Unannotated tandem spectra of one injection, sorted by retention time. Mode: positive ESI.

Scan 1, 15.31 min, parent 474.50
147.067[14]
184.072[58]
194.079[31]
287.139[64]
288.143[14]
299.139[100]
300.139[17]
341.016[43]
429.083[29]
444.160[15]
445.118[51]
446.122[16]
447.118[15]
453.217[18]
459.174[15]
468.312[49]
469.310[27]
470.317[13]

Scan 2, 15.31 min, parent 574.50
365.306[49]
401.329[36]
551.206[44]
556.121[58]
557.327[33]
559.313[41]
560.341[42]
561.311[40]
562.328[36]
563.213[32]
563.345[36]
565.273[39]
566.234[47]
566.376[45]
567.167[31]
567.280[33]
568.151[47]
569.202[100]

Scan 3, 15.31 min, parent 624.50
280.262[25]
298.275[25]
355.071[60]
356.073[19]
357.064[15]
377.302[31]
601.295[20]
604.340[21]
605.312[20]
607.354[16]
610.183[100]
611.185[61]
612.179[45]
613.184[18]
613.345[27]
615.314[49]
616.313[17]
616.431[15]

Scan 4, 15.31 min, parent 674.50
280.265[100]
281.269[20]
298.271[96]
299.274[26]
429.086[37]
651.377[65]
652.385[30]
653.263[22]
653.379[23]
654.352[19]
657.342[28]
658.436[21]
664.159[26]
665.371[22]
667.428[17]
669.214[19]
669.351[17]
671.353[17]

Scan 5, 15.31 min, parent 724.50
184.073[95]
298.273[68]
409.167[76]
701.558[60]
702.322[58]
703.393[82]
703.568[65]
704.572[58]
706.430[73]
708.426[87]
709.430[68]
710.451[73]
711.375[61]
713.380[95]
714.382[100]
717.326[93]
719.167[73]
720.448[73]

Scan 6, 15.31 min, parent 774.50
409.162[53]
678.340[35]
752.592[34]
758.227[100]
758.387[42]
759.218[53]
759.369[28]
762.320[37]
762.525[27]
764.384[31]
765.361[36]
766.324[31]
766.493[30]
768.414[28]
768.474[30]
769.377[62]
770.327[27]
772.381[30]

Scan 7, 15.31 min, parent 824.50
425.141[85]
683.855[60]
792.268[48]
802.624[46]
803.413[46]
806.458[100]
808.363[49]
809.351[44]
810.451[58]
816.287[51]
816.556[51]
818.604[42]
818.675[46]
820.260[42]
820.479[47]
821.075[42]
821.273[42]
821.530[47]

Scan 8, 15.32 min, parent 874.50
702.338[63]
850.444[96]
850.750[58]
851.503[97]
853.438[55]
853.727[58]
854.753[66]
855.461[66]
856.944[72]
858.474[56]
860.387[81]
860.588[81]
861.959[67]
865.436[50]
867.291[83]
867.498[100]
871.032[61]
872.510[53]

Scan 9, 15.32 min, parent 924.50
120.082[97]
416.211[100]
685.302[55]
902.512[64]
905.405[57]
906.459[61]
906.838[55]
907.527[57]
909.492[66]
910.985[68]
914.619[92]
914.817[59]
915.657[64]
917.571[62]
918.065[59]
920.470[75]
922.014[81]
922.502[75]

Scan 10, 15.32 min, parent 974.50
120.082[95]
288.159[55]
416.218[87]
684.336[61]
692.384[48]
702.339[100]
958.782[72]
959.551[50]
960.702[59]
962.437[57]
963.247[84]
963.559[66]
965.040[49]
965.542[55]
967.552[82]
969.571[55]
970.966[55]
971.349[51]

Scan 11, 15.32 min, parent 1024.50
120.082[29]
288.159[28]
416.217[100]
556.270[29]
702.359[48]
1002.869[41]
1005.557[29]
1006.739[38]
1009.135[28]
1009.615[30]
1011.670[28]
1012.050[29]
1013.309[32]
1013.793[39]
1014.110[45]
1014.799[30]
1022.242[34]
1022.498[30]

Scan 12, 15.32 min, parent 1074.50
288.157[68]
416.217[100]
702.343[71]
944.500[37]
1035.010[43]
1052.780[41]
1052.911[45]
1054.559[43]
1055.610[38]
1056.683[67]
1057.556[50]
1059.229[38]
1059.584[43]
1060.543[49]
1066.107[40]
1069.555[40]
1071.073[40]
1071.296[43]

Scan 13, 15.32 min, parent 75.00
51.018[6]
53.001[21]
53.037[7]
53.999[3]
58.030[3]
58.995[3]
59.048[100]
60.055[11]
60.080[7]
61.029[4]
61.040[4]
65.037[6]
68.050[5]
69.042[26]
70.042[10]
70.063[5]
72.080[6]

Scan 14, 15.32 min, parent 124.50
58.065[81]
59.047[25]
59.072[23]
65.038[17]
70.064[7]
72.079[13]
73.063[19]
77.038[11]
81.059[10]
91.055[13]
92.047[6]
107.074[7]
109.007[7]
109.078[7]
114.091[10]
118.086[100]
119.089[12]
121.030[20]

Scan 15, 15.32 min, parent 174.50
81.068[25]
84.958[15]
102.091[16]
105.067[19]
133.067[18]
135.043[44]
136.118[16]
143.080[16]
149.023[61]
152.068[17]
152.142[15]
153.067[21]
158.095[16]
158.154[100]
162.113[23]
163.038[23]
170.097[19]
172.166[15]

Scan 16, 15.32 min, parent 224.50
73.064[18]
91.051[14]
93.068[17]
112.895[14]
117.069[13]
149.022[86]
150.025[15]
159.066[19]
165.055[14]
177.055[20]
193.160[20]
205.157[41]
206.159[19]
214.252[100]
215.250[13]
217.100[20]
219.173[15]
220.182[29]

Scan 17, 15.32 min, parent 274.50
56.049[2]
57.070[4]
69.069[2]
81.069[3]
95.084[4]
112.896[3]
119.048[3]
121.026[4]
144.174[3]
149.023[100]
150.026[12]
201.046[3]
205.088[8]
250.252[6]
256.300[35]
257.303[6]
262.253[5]
270.284[4]

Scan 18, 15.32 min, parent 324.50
98.984[85]
112.895[34]
114.891[20]
174.990[38]
250.999[25]
253.000[22]
277.212[50]
279.228[77]
280.241[22]
281.245[24]
295.222[23]
298.271[23]
307.241[23]
312.321[100]
313.329[29]
314.339[76]
315.345[32]
320.263[28]

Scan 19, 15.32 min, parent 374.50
105.069[39]
112.893[17]
119.047[31]
129.053[18]
149.022[60]
268.264[21]
351.192[69]
352.210[21]
353.206[100]
354.231[89]
355.072[23]
355.209[20]
355.256[30]
357.274[25]
358.286[24]
365.161[18]
367.197[30]
369.250[22]

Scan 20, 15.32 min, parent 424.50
119.048[15]
267.122[22]
355.267[13]
357.279[14]
383.237[12]
387.178[19]
391.282[15]
395.290[16]
401.141[15]
402.148[12]
407.229[12]
409.162[100]
410.167[23]
410.301[14]
411.166[15]
411.286[13]
415.281[17]
422.250[12]

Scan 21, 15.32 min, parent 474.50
152.071[12]
184.074[55]
194.082[28]
221.084[14]
287.139[58]
288.144[13]
299.139[100]
300.146[22]
341.017[44]
369.124[15]
429.088[29]
430.088[15]
444.160[18]
445.119[56]
446.124[20]
453.227[14]
468.309[40]
471.301[13]

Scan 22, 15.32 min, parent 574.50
280.262[45]
298.275[34]
347.297[55]
365.306[44]
383.313[41]
401.333[46]
551.248[78]
553.231[45]
556.126[43]
561.332[63]
563.337[67]
566.388[83]
567.375[70]
568.358[37]
569.203[100]
569.292[55]
570.221[52]
570.373[36]

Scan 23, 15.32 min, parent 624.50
221.084[25]
280.263[49]
298.270[46]
355.069[100]
356.071[33]
413.332[23]
601.318[23]
603.314[30]
604.334[30]
607.349[26]
610.185[97]
611.183[79]
612.178[50]
613.185[33]
613.318[33]
615.308[64]
617.345[26]
621.212[25]

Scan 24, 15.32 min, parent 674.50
280.264[91]
281.265[18]
298.274[100]
299.273[21]
341.016[21]
429.089[21]
432.080[20]
455.356[18]
650.415[14]
651.370[36]
652.374[20]
653.260[15]
658.250[22]
658.427[20]
661.267[16]
663.366[15]
665.323[18]
671.304[21]

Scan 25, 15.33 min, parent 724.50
184.072[69]
298.273[54]
409.158[88]
565.255[47]
701.363[100]
702.425[64]
703.280[53]
703.388[80]
703.576[63]
705.108[53]
708.407[64]
713.358[91]
714.362[46]
715.366[59]
717.231[59]
717.350[55]
719.447[46]
721.358[96]

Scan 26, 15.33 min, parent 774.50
409.162[50]
754.328[23]
755.429[24]
756.341[60]
758.237[32]
759.238[100]
760.223[26]
761.219[39]
761.368[23]
766.475[26]
767.161[23]
767.305[25]
767.432[51]
767.542[41]
768.656[23]
769.316[47]
769.495[28]
771.443[28]

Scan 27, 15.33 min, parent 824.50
120.079[24]
409.153[25]
425.133[100]
426.139[38]
791.375[28]
804.341[21]
805.615[21]
807.423[28]
811.410[22]
812.434[48]
814.457[29]
814.552[23]
815.024[23]
815.564[26]
817.455[35]
817.596[27]
819.454[35]
822.774[28]

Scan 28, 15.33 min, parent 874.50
120.080[64]
577.517[70]
851.503[82]
852.437[62]
853.509[58]
856.280[53]
858.331[59]
858.544[94]
859.249[53]
859.505[59]
860.598[98]
861.605[77]
861.963[59]
863.436[100]
863.499[56]
865.105[77]
865.512[53]
870.492[53]

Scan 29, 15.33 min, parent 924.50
120.082[75]
136.075[54]
416.216[100]
518.166[47]
694.390[75]
750.345[60]
810.304[46]
868.268[48]
900.588[58]
906.302[58]
907.263[53]
909.473[58]
910.545[60]
914.193[45]
914.345[63]
915.483[54]
920.523[67]
922.009[81]

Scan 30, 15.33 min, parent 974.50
120.081[58]
416.211[100]
702.350[64]
758.362[50]
815.420[55]
910.525[47]
951.502[50]
951.720[48]
954.516[52]
956.181[47]
956.363[49]
957.545[52]
963.517[67]
965.490[63]
967.062[67]
968.721[51]
969.650[49]
971.321[79]

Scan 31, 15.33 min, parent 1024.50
288.156[48]
416.214[100]
455.239[47]
645.312[38]
684.328[45]
702.349[55]
815.401[48]
1002.933[45]
1003.345[43]
1005.834[41]
1007.421[46]
1007.488[45]
1009.568[58]
1011.685[48]
1012.549[53]
1014.458[51]
1014.842[42]
1018.181[39]

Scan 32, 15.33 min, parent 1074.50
288.152[40]
398.205[31]
416.210[100]
702.339[44]
815.432[30]
944.475[33]
1051.115[35]
1053.177[32]
1053.473[31]
1053.577[30]
1054.562[39]
1056.235[28]
1063.543[38]
1064.450[29]
1065.903[31]
1067.457[31]
1069.514[55]
1071.860[28]

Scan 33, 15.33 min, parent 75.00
51.020[5]
52.030[4]
53.001[28]
53.037[9]
54.008[4]
56.049[8]
56.965[6]
58.067[13]
59.049[100]
60.049[7]
60.080[3]
61.033[15]
63.997[3]
65.035[6]
69.046[26]
70.066[6]
72.081[4]
73.064[12]

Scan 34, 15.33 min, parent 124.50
55.053[7]
58.065[63]
59.047[27]
59.071[22]
65.039[20]
72.081[13]
73.063[9]
77.038[10]
84.077[6]
91.053[8]
93.056[14]
108.076[6]
110.063[7]
118.085[100]
119.092[6]
120.081[7]
121.026[22]
122.094[7]

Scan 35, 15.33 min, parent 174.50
73.066[18]
84.960[24]
91.055[19]
105.072[21]
107.053[31]
112.898[24]
115.056[19]
120.082[22]
128.064[20]
133.066[38]
135.045[50]
135.097[24]
149.025[73]
158.155[100]
159.077[21]
162.110[18]
163.041[25]
170.102[20]

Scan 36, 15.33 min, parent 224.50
77.040[18]
93.070[33]
121.028[23]
133.105[16]
149.024[100]
159.066[19]
165.054[26]
177.056[27]
177.132[20]
185.121[18]
205.160[69]
207.165[22]
214.253[79]
215.128[22]
217.108[22]
219.173[20]
220.186[18]
222.112[24]

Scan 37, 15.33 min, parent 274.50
57.070[4]
81.068[3]
91.055[2]
119.050[3]
121.029[3]
123.116[2]
149.024[100]
150.028[15]
201.050[4]
205.087[7]
250.254[6]
256.300[31]
257.306[7]
262.254[6]
263.248[3]
268.264[2]
270.284[3]
272.294[2]

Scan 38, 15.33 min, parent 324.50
98.982[64]
112.893[32]
174.990[49]
250.998[24]
277.213[18]
279.226[89]
280.241[21]
283.184[18]
297.236[25]
298.273[20]
300.323[20]
307.243[37]
309.199[26]
312.325[100]
313.327[27]
314.340[83]
317.110[18]
321.130[29]

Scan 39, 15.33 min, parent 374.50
105.071[42]
112.895[18]
119.049[34]
129.056[18]
149.024[63]
267.125[24]
268.264[53]
351.193[68]
353.206[74]
354.237[100]
355.247[33]
356.235[25]
357.278[23]
358.292[41]
365.160[28]
367.197[45]
369.256[20]
371.322[28]

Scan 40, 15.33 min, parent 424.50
119.050[18]
149.023[12]
267.125[19]
355.268[15]
357.282[18]
387.182[20]
401.133[15]
405.246[11]
409.165[100]
409.283[17]
410.167[32]
411.162[13]
411.295[14]
412.276[13]
413.245[15]
415.287[15]
416.306[13]
419.231[11]

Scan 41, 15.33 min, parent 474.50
147.063[14]
184.072[41]
194.080[23]
287.137[66]
299.138[100]
300.139[25]
341.018[39]
429.087[19]
429.294[16]
430.090[12]
444.150[15]
445.119[43]
446.119[12]
447.117[11]
453.219[12]
455.250[19]
468.304[33]
469.306[11]

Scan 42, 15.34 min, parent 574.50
280.263[39]
347.296[44]
401.330[35]
551.284[60]
551.495[37]
552.326[36]
553.313[34]
555.289[45]
557.132[35]
557.321[37]
559.326[65]
561.327[40]
563.332[40]
564.352[37]
566.388[58]
567.169[44]
569.204[100]
571.316[42]

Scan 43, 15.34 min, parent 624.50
280.264[29]
298.276[33]
355.069[51]
359.295[18]
377.305[22]
601.323[42]
603.326[20]
604.338[23]
606.368[26]
610.185[100]
611.191[65]
612.187[41]
613.187[29]
613.318[46]
615.318[68]
616.314[22]
617.346[26]
621.209[28]

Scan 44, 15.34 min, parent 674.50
280.266[100]
281.270[23]
298.277[77]
299.282[17]
341.024[19]
429.092[32]
651.371[53]
652.336[19]
653.182[21]
653.277[26]
657.277[22]
661.317[28]
661.396[16]
663.369[19]
664.194[20]
665.272[29]
667.338[18]
672.338[17]

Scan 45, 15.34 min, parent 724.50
184.074[84]
298.274[59]
409.160[97]
425.136[70]
701.372[79]
701.569[52]
702.402[68]
703.226[46]
703.337[57]
703.571[79]
705.413[55]
708.402[100]
713.354[89]
715.366[58]
717.359[54]
719.377[56]
720.331[56]
722.423[54]

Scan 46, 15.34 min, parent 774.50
298.274[25]
409.168[60]
480.213[30]
503.120[28]
756.449[38]
757.361[29]
758.221[100]
759.230[55]
760.213[87]
761.210[61]
761.393[25]
762.503[35]
764.437[32]
765.483[43]
767.425[27]
768.423[41]
769.333[36]
771.513[27]

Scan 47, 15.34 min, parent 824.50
425.137[95]
426.134[52]
470.568[31]
801.644[40]
804.444[28]
806.477[100]
808.440[33]
811.416[44]
812.482[50]
813.543[28]
815.390[38]
816.322[33]
816.546[52]
817.406[44]
818.399[35]
820.496[32]
821.314[31]
822.547[30]

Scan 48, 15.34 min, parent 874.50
120.080[44]
136.075[45]
416.217[100]
639.339[40]
715.408[48]
841.449[46]
853.401[43]
854.259[70]
854.519[54]
855.435[64]
860.368[47]
860.563[43]
862.467[100]
863.469[41]
866.383[55]
866.592[47]
867.422[62]
869.482[49]

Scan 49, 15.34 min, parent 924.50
120.081[66]
416.213[97]
622.252[58]
702.347[67]
706.363[53]
880.249[64]
900.633[55]
901.442[55]
901.550[69]
905.617[67]
908.390[53]
910.140[79]
911.163[79]
915.186[58]
915.463[79]
916.547[72]
919.481[100]
920.510[56]

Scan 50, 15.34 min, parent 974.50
120.081[49]
416.216[81]
585.182[51]
702.354[82]
920.173[62]
960.467[58]
963.475[44]
964.569[54]
966.247[64]
966.384[44]
967.257[48]
968.526[44]
968.690[48]
969.012[70]
969.614[44]
971.191[42]
972.188[54]
972.422[100]

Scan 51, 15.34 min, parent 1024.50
120.079[39]
288.156[37]
416.210[100]
684.336[38]
702.344[48]
982.380[49]
1008.526[37]
1009.528[63]
1009.620[39]
1010.476[49]
1011.097[35]
1012.078[37]
1015.184[43]
1016.028[51]
1019.007[35]
1019.588[56]
1021.287[40]
1022.450[43]

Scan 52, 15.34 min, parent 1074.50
120.080[37]
288.157[44]
416.216[100]
687.352[35]
702.336[56]
1050.775[39]
1052.709[43]
1054.678[46]
1059.108[40]
1059.571[34]
1060.578[52]
1061.961[34]
1062.270[40]
1062.644[34]
1068.787[52]
1069.535[37]
1069.633[37]
1072.493[53]

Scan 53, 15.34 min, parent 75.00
51.023[5]
53.002[17]
53.035[9]
55.054[3]
56.050[7]
59.049[100]
60.044[10]
60.079[2]
61.029[16]
65.036[4]
66.040[4]
69.044[27]
70.065[12]
72.080[5]

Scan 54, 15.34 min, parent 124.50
58.065[60]
59.048[20]
59.071[12]
65.039[16]
67.050[7]
72.080[7]
73.064[11]
77.039[12]
81.069[8]
91.053[10]
93.057[9]
108.079[13]
109.011[10]
114.090[13]
118.085[100]
119.086[9]
121.029[7]
121.088[8]

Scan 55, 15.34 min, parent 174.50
77.040[21]
102.092[23]
105.070[27]
107.050[20]
112.897[21]
117.066[21]
133.068[47]
135.043[60]
135.109[38]
143.084[21]
149.023[100]
158.093[28]
158.153[96]
159.159[20]
162.113[31]
163.040[29]
170.095[53]
171.147[20]

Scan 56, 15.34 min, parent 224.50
73.065[15]
91.054[21]
93.069[18]
131.092[15]
149.023[85]
158.025[20]
159.065[27]
165.052[19]
175.148[15]
177.054[16]
205.159[100]
206.162[17]
207.164[18]
209.157[22]
214.095[20]
214.253[78]
217.108[22]
220.181[35]

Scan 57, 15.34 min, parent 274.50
57.068[4]
81.070[2]
95.082[3]
119.047[4]
121.026[3]
121.101[2]
149.022[100]
150.025[12]
201.045[4]
205.084[7]
250.252[6]
256.262[4]
256.299[26]
257.301[6]
262.251[6]
263.254[3]
267.157[3]
270.272[3]

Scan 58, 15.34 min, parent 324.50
98.984[55]
112.896[30]
174.991[40]
251.000[29]
277.212[30]
279.232[79]
280.233[20]
293.212[28]
295.222[21]
297.239[22]
307.248[34]
309.185[25]
312.325[100]
313.338[20]
314.340[74]
315.347[24]
317.114[35]
320.260[32]

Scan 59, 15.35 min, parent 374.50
105.069[43]
119.050[26]
149.024[52]
267.125[25]
268.265[94]
269.268[19]
351.196[83]
352.204[30]
353.209[100]
354.235[78]
355.072[29]
355.208[17]
355.253[30]
356.250[22]
357.279[31]
358.296[50]
367.188[26]
371.317[19]

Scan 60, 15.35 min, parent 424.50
112.896[9]
119.049[17]
149.022[9]
267.124[30]
357.282[14]
387.183[20]
393.278[12]
401.146[10]
404.193[11]
405.193[9]
408.307[11]
409.165[100]
409.275[26]
410.171[25]
411.289[24]
412.307[14]
413.171[10]
415.286[20]

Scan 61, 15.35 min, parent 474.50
184.074[53]
194.081[22]
221.084[17]
287.139[68]
299.138[100]
300.144[16]
341.017[41]
342.019[21]
429.093[26]
429.300[34]
444.156[23]
445.123[65]
446.118[24]
447.120[23]
453.222[19]
467.259[21]
468.306[43]
469.304[18]

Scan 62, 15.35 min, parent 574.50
347.295[57]
365.305[48]
383.314[56]
401.324[56]
553.293[66]
555.334[50]
556.130[45]
560.344[57]
563.316[98]
564.352[57]
565.348[62]
566.371[63]
567.168[75]
567.375[86]
569.199[100]
570.207[53]
571.277[56]
571.347[51]

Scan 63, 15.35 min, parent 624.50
221.085[27]
280.265[40]
281.050[19]
298.269[43]
355.069[61]
377.304[24]
413.318[24]
601.311[21]
603.311[24]
606.387[18]
610.179[100]
611.182[70]
612.181[43]
613.183[26]
613.324[39]
615.303[65]
616.305[25]
621.207[20]

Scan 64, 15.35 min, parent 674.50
280.264[90]
281.271[17]
298.277[100]
299.278[31]
429.090[21]
651.277[21]
651.368[39]
652.373[26]
653.373[22]
654.264[18]
655.281[23]
657.367[28]
661.268[21]
665.265[22]
666.421[21]
667.350[16]
669.208[29]
670.344[18]

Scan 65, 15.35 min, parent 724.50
184.074[47]
298.274[42]
409.164[73]
701.245[47]
702.422[79]
703.401[63]
703.584[47]
705.267[40]
705.439[53]
707.394[59]
708.419[100]
709.306[54]
713.375[41]
715.359[40]
717.359[62]
719.343[44]
720.424[52]
722.419[74]

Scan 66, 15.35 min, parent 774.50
409.161[100]
750.456[46]
752.320[71]
752.470[51]
754.303[67]
755.366[85]
756.378[89]
758.224[72]
759.217[57]
761.221[66]
761.948[51]
762.520[51]
765.061[76]
765.344[49]
768.492[77]
769.373[81]
770.580[53]
771.417[58]

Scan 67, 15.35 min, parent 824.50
425.141[100]
547.227[45]
556.273[32]
801.362[33]
802.467[40]
803.493[37]
805.393[33]
806.487[52]
807.457[44]
808.284[37]
809.392[33]
811.459[47]
814.528[53]
815.420[56]
816.482[34]
818.366[44]
819.449[39]
821.265[55]

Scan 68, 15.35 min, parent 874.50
120.083[66]
416.217[66]
674.418[83]
733.421[74]
853.471[94]
854.464[62]
856.824[68]
857.522[100]
861.311[54]
861.486[68]
861.584[91]
863.309[63]
863.454[74]
864.474[60]
864.761[77]
866.460[72]
867.468[60]
870.471[69]

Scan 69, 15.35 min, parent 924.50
120.079[94]
136.075[75]
416.220[81]
702.343[92]
780.375[67]
797.424[78]
905.310[86]
906.467[65]
910.136[78]
911.301[89]
913.719[65]
914.462[73]
916.377[76]
920.231[65]
920.543[100]
921.423[71]
922.047[84]
922.479[94]

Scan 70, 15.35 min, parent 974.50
288.154[47]
416.218[100]
702.340[44]
815.420[48]
936.475[41]
953.430[40]
954.703[40]
956.949[46]
957.968[45]
962.092[53]
964.479[54]
965.537[42]
968.693[69]
970.382[44]
970.536[47]
971.126[39]
972.130[50]
972.191[37]

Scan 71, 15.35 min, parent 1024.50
136.078[39]
288.159[45]
416.214[100]
556.277[63]
702.353[48]
1002.062[44]
1008.287[41]
1008.489[45]
1008.565[36]
1009.211[41]
1009.558[36]
1011.116[40]
1013.906[61]
1014.792[41]
1015.532[58]
1016.262[44]
1020.745[36]
1021.542[33]

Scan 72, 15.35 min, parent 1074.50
288.153[48]
416.216[100]
556.269[37]
702.338[58]
944.494[43]
1038.364[45]
1051.573[93]
1052.553[38]
1054.399[39]
1054.639[39]
1056.492[36]
1057.385[52]
1057.532[44]
1061.104[52]
1062.615[36]
1066.135[52]
1068.642[39]
1070.375[43]

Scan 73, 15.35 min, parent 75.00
51.024[3]
53.002[19]
53.038[4]
55.053[2]
56.052[6]
57.066[3]
58.870[6]
59.050[100]
60.050[6]
60.080[4]
61.038[23]
65.041[4]
69.044[24]
70.066[5]
72.048[3]
72.080[11]

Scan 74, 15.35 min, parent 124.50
55.056[8]
58.066[100]
59.049[38]
59.072[20]
65.040[27]
72.082[17]
73.065[16]
77.040[17]
81.067[8]
91.056[16]
93.059[11]
107.073[9]
114.092[7]
116.057[7]
118.087[83]
120.081[9]
121.030[15]
122.098[8]

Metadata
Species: Homo sapiens
Instrument: TripleTOF 5600+
Study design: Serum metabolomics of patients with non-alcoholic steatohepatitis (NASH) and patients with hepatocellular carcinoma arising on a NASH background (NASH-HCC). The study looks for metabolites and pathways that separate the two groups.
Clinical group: NASH with hepatocellular carcinoma
Material: serum
Method: SWATH positive mode
Title: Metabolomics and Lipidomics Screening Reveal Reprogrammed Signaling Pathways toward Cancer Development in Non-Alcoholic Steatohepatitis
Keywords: NASH, HCC, Cancer, Metabolomics
MassIVE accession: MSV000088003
